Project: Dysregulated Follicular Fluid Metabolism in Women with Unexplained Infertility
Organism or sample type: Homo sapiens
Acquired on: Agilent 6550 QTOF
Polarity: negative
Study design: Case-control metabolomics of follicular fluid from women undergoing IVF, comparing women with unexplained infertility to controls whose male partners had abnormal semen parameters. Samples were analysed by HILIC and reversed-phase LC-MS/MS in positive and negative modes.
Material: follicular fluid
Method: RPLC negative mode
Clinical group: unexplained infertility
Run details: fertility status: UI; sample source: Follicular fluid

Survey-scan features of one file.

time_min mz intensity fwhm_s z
5.90 220.9801 1.5e3 73 -
5.90 412.9878 1.3e3 8 -
5.90 489.0010 1.2e3 12 -
5.90 188.8677 7.5e2 37 -
5.94 263.8465 4.4e3 164 1
5.94 351.1200 2.8e3 20 -
5.94 385.1614 2.4e3 69 -
5.94 332.9864 1.8e3 22 -
5.94 352.0799 1.5e3 40 -
5.94 383.1926 1.3e3 16 -
5.94 458.9923 1.1e3 14 -
5.94 249.1817 1.1e3 26 -
5.94 443.2043 9.1e2 37 -
5.94 514.9977 9.1e2 39 -
5.94 490.9878 8.7e2 11 -
5.94 164.9872 8.5e2 49 -
5.94 353.1315 7.5e2 21 -
5.94 169.0065 4.9e2 19 -
5.99 408.9840 2.0e3 11 -
5.99 370.9929 1.5e3 29 -
5.99 352.9854 1.4e3 52 -
5.99 450.9944 1.3e3 16 -
5.99 234.9903 8.5e2 12 -
5.99 270.9956 8.1e2 10 -
5.99 258.8149 7.4e2 43 -
5.99 512.9957 7.3e2 30 -
5.99 534.9895 5.8e2 15 -
6.00 225.8403 2.7e3 200 -
6.00 262.8504 1.3e3 164 -
6.00 288.9901 1.1e3 14 -
6.00 270.9773 1.0e3 15 -
6.00 193.1548 9.3e2 22 -
6.00 523.0017 7.2e2 20 -
6.00 366.0982 6.0e2 30 -
6.00 365.1027 5.9e2 16 -
6.00 559.0138 5.6e2 22 -
6.04 177.8401 3.3e3 218 -
6.04 329.2267 1.8e3 49 -
6.04 334.9906 1.8e3 20 -
6.04 248.9891 1.5e3 40 -
6.04 314.0974 1.5e3 70 -
6.04 224.8431 1.1e3 145 -
6.04 497.1516 9.1e2 14 -
6.04 283.1871 7.7e2 33 -
6.04 187.1298 7.6e2 16 -
6.04 548.9946 6.1e2 22 -
6.08 348.2123 1.8e3 25 -
6.08 181.8339 1.2e3 88 -
6.08 498.9967 9.4e2 42 -
6.08 405.1679 7.2e2 13 -
6.12 481.0046 1.2e3 32 -
6.12 143.1039 8.2e2 14 -
6.12 454.1291 5.9e2 31 -
6.17 433.0005 1.8e3 17 -
6.17 236.9862 1.4e3 58 -
6.17 327.2109 1.0e3 59 -
6.17 535.0014 7.8e2 18 -
6.17 178.0596 7.6e2 12 -
6.17 406.1470 6.5e2 16 -
6.18 351.1165 3.3e3 42 1
6.18 169.1184 2.5e3 20 -
6.18 157.8586 2.1e3 253 -
6.18 120.0082 1.5e3 23 -
6.18 438.9976 1.4e3 54 -
6.18 490.9827 1.1e3 18 -
6.18 550.1955 1.0e3 19 -
6.18 268.7940 8.2e2 48 -
6.18 524.9947 7.7e2 23 -
6.18 221.1139 7.3e2 52 -
6.18 267.1103 6.6e2 12 -
6.18 273.8263 5.3e2 20 -
6.20 547.1924 6.4e3 25 1
6.20 271.8294 1.3e3 138 -
6.20 605.1511 1.2e3 20 -
6.20 384.1495 1.1e3 14 -
6.20 510.9936 9.0e2 32 -
6.20 607.1495 8.7e2 20 -
6.20 200.9896 7.1e2 20 -
6.20 215.1575 6.6e2 20 -
6.20 599.1335 5.8e2 14 -
6.23 432.2133 4.3e3 26 1
6.23 468.1894 2.7e3 23 1
6.23 177.0290 1.0e3 22 -
6.23 407.0591 7.9e2 22 -
6.23 154.9236 7.7e2 37 -
6.23 351.2101 7.3e2 35 -
6.23 149.8945 7.1e2 31 -
6.27 560.2706 2.7e3 24 1
6.27 492.1750 1.3e3 14 -
6.27 529.2220 1.1e3 21 -
6.27 198.9950 1.0e3 33 -
6.27 455.1218 9.1e2 62 -
6.27 208.9983 8.3e2 25 -
6.27 509.2578 7.7e2 18 -
6.27 438.0102 7.0e2 27 -
6.27 417.2065 5.5e2 21 -
6.31 253.0773 4.8e3 49 1
6.31 277.1746 2.4e3 38 -
6.31 264.9855 2.2e3 81 -
6.31 453.1239 2.1e3 60 -
6.31 372.9922 2.1e3 70 -
6.31 480.9979 1.5e3 33 -
6.31 424.9944 1.4e3 68 -
6.31 386.1639 7.8e2 41 -
6.38 481.1565 4.7e3 82 1
6.38 618.2741 4.2e3 24 1
6.38 278.9832 2.6e3 88 -
6.38 379.1147 2.1e3 51 -
6.38 456.9996 1.7e3 29 -
6.38 488.1855 1.5e3 30 -
6.38 266.0974 1.5e3 57 -
6.38 463.1477 1.1e3 19 -
6.38 279.1537 1.0e3 65 -
6.38 551.2053 1.0e3 28 -
6.38 353.2271 8.4e2 49 -
6.38 577.0032 7.9e2 15 -
6.38 242.1713 5.6e2 19 -
6.42 381.1687 5.9e3 51 1
6.42 365.1812 5.1e3 29 1
6.42 562.2864 4.1e3 24 1
6.42 239.1592 2.9e3 45 -
6.42 268.9861 1.7e3 29 -
6.42 403.1567 1.6e3 29 -
6.42 492.1860 1.4e3 19 -
6.42 429.1893 1.4e3 47 -
6.42 445.1782 9.8e2 70 -
6.42 461.0720 7.4e2 31 -
6.42 431.9948 7.0e2 28 -
6.42 407.0637 6.8e2 52 -
6.48 500.9933 1.6e3 42 -
6.48 395.1986 1.4e3 31 -
6.48 493.2389 1.4e3 47 -
6.48 256.9790 1.4e3 35 -
6.48 135.0406 1.1e3 45 -
6.48 194.0776 1.1e3 93 -
6.48 188.9922 1.0e3 36 -
6.48 301.1132 9.4e2 43 -
6.48 405.1534 7.9e2 35 -
6.48 463.0703 7.6e2 24 -
6.48 219.0210 6.8e2 40 -
6.48 583.0079 6.2e2 27 -
6.53 620.2897 5.9e3 26 1
6.53 439.1258 2.8e3 64 -
6.53 434.2275 2.8e3 27 -
6.53 174.9516 2.2e3 235 -
6.53 429.2556 1.8e3 38 -
6.53 171.1343 1.3e3 25 -
6.53 375.2093 1.2e3 15 -
6.53 256.9985 1.1e3 31 -
6.53 202.9860 1.0e3 36 -
6.53 507.2876 9.9e2 25 -
6.53 642.2706 7.9e2 18 -
6.53 448.1622 7.1e2 25 -
6.53 137.0210 6.1e2 31 -
6.59 465.2410 4.3e3 30 -
6.59 179.8371 2.7e3 230 -
6.59 141.8649 2.2e3 215 -
6.59 407.1334 1.8e3 40 -
6.59 522.9946 1.5e3 33 -
6.59 115.9172 1.2e3 92 -
6.59 264.8450 9.3e2 22 -
6.59 441.0852 6.5e2 20 -
6.63 280.9851 2.1e3 48 -
6.63 361.2310 2.0e3 35 -
6.63 386.9916 2.0e3 45 -
6.63 294.9786 1.7e3 35 -
6.63 260.9900 1.7e3 41 -
6.63 531.0073 1.5e3 30 -
6.63 270.9787 1.5e3 31 -
6.63 412.1805 1.1e3 67 -
6.63 206.9833 1.1e3 28 -
6.63 162.0153 9.8e2 133 -
6.63 269.1269 9.1e2 35 -
6.63 384.1476 7.2e2 12 -
6.68 483.1534 2.0e3 58 -
6.68 483.0659 1.8e3 53 -
6.68 274.9885 1.6e3 48 -
6.68 269.8326 1.3e3 143 -
6.68 501.2747 1.2e3 62 -
6.69 286.9867 2.5e3 93 -
6.69 344.9899 2.1e3 55 -
6.69 523.1996 7.0e2 19 -
6.75 459.1936 3.1e3 38 -
6.75 404.9953 2.2e3 52 -
6.75 282.9939 1.8e3 16 -
6.75 234.9941 1.4e3 17 -
6.75 244.9971 1.2e3 31 -
6.75 343.1852 1.1e3 55 -
6.75 532.2904 1.0e3 25 -
6.75 355.1548 1.0e3 21 -
6.79 340.9892 2.9e3 79 -
6.79 447.1572 1.9e3 58 -
6.79 481.0611 1.6e3 45 -
6.79 466.2440 1.2e3 31 -
6.79 513.2593 1.0e3 48 -
6.79 440.1318 7.7e2 43 -
6.79 283.1033 6.8e2 19 -
6.82 479.0087 2.4e3 39 -
6.82 493.3093 1.1e3 20 -
6.82 593.0008 1.0e3 27 -
